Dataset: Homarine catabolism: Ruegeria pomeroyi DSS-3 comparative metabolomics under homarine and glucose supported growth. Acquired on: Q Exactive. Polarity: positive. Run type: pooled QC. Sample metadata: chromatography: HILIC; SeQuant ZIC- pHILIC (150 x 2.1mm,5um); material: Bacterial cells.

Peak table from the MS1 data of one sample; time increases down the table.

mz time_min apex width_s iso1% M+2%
188.093 10.05 5.9e4 8 - -
146.092 10.05 5.9e4 4 - -
181.011 10.05 5.7e4 4 - -
139.087 10.05 5.5e4 6 - -
115.087 10.05 5.5e4 4 - -
128.082 10.05 5.5e4 4 - -
135.067 10.05 5.3e4 5 - -
96.056 10.05 5.1e4 4 - -
107.061 10.05 4.8e4 5 - -
195.088 10.05 4.7e4 5 - -
192.087 10.05 4.7e4 4 - -
120.056 10.05 4.7e4 4 - -
131.082 10.05 4.4e4 5 - -
127.062 10.05 4.1e4 4 - -
168.077 10.05 3.9e4 5 - -
99.092 10.05 3.9e4 8 - -
263.124 10.05 3.8e4 10 - -
141.066 10.05 3.7e4 7 - -
246.134 10.05 3.5e4 5 - -
117.103 10.05 3.2e4 5 - -
129.102 10.05 3.0e4 6 - -
111.067 10.05 2.9e4 9 - -
142.061 10.05 2.9e4 8 - -
127.050 10.05 2.7e4 5 - -
153.102 10.05 2.5e4 6 - -
245.150 10.05 2.3e4 25 - -
139.061 10.05 2.3e4 13 - -
129.041 10.05 2.1e4 13 - -
168.069 10.05 2.1e4 14 - -
162.112 10.05 1.9e4 30 - -
85.040 10.05 1.8e4 68 - -
268.104 10.05 1.7e4 12 - -
96.064 10.05 1.3e4 9 - -
385.099 10.07 1.7e4 9 - -
363.117 10.07 1.3e4 7 - -
332.185 10.07 1.3e4 33 - -
171.074 10.08 3.9e4 10 - -
317.192 10.08 2.2e4 16 - -
189.123 10.08 1.4e4 52 - -
128.057 10.10 2.4e4 13 - -
146.118 10.10 1.9e4 13 - -
189.985 10.10 1.8e4 11 - -
144.102 10.10 1.7e4 65 - -
262.124 10.10 1.6e4 71 - -
215.038 10.10 1.6e4 9 - -
193.056 10.10 1.4e4 5 - -
193.095 10.11 3.2e4 82 - -
160.133 10.13 5.2e4 14 - -
277.139 10.15 3.0e4 10 - -
274.932 10.15 2.3e4 81 - -
134.081 10.15 2.1e4 25 - -
78.956 10.15 1.8e4 51 - -
139.050 10.16 1.7e4 4 - -
203.015 10.16 1.7e4 12 - -
81.045 10.18 9.4e4 38 - -
198.043 10.18 2.2e4 9 - -
810.132 10.18 1.4e4 20 - -
420.332 10.18 1.3e4 5 - -
261.121 10.19 1.2e5 84 - -
322.910 10.19 1.6e4 63 - -
164.029 10.21 3.4e4 11 - -
102.055 10.22 7.5e4 14 - -
123.117 10.24 1.3e4 11 - -
165.139 10.26 1.5e4 38 - -
400.887 10.27 7.8e4 96 - -
123.117 10.27 1.4e4 40 - -
147.080 10.29 2.1e4 71 - -
278.903 10.30 7.8e4 100 - -
140.037 10.30 3.3e4 7 - -
159.121 10.30 3.2e4 13 - -
159.113 10.32 1.3e4 39 - -
352.909 10.34 4.0e4 69 - -
357.880 10.35 1.6e4 22 - -
174.076 10.37 3.5e4 13 - -
430.886 10.37 1.8e4 45 - -
67.030 10.37 1.6e4 29 - -
402.885 10.37 1.3e4 28 - -
213.085 10.39 4.1e4 8 - -
552.871 10.39 3.3e4 77 - -
333.086 10.39 2.1e4 15 - -
395.920 10.39 1.6e4 49 - -
108.057 10.39 1.3e4 41 - -
300.885 10.39 1.3e4 41 - -
105.069 10.39 1.3e4 11 - -
60.067 10.40 2.4e4 8 - -
189.087 10.40 1.5e4 18 - -
140.082 10.42 1.1e5 4 - -
87.092 10.42 1.0e5 4 - -
136.087 10.42 6.4e4 4 - -
123.067 10.42 6.2e4 3 - -
154.098 10.42 5.9e4 5 - -
151.097 10.42 5.5e4 4 - -
156.991 10.42 5.0e4 5 - -
149.082 10.42 4.5e4 5 - -
163.098 10.42 4.5e4 5 - -
175.098 10.42 4.3e4 7 - -
126.103 10.42 3.6e4 5 - -
169.108 10.42 3.3e4 7 - -
153.077 10.42 3.1e4 4 - -
156.077 10.42 2.8e4 5 - -
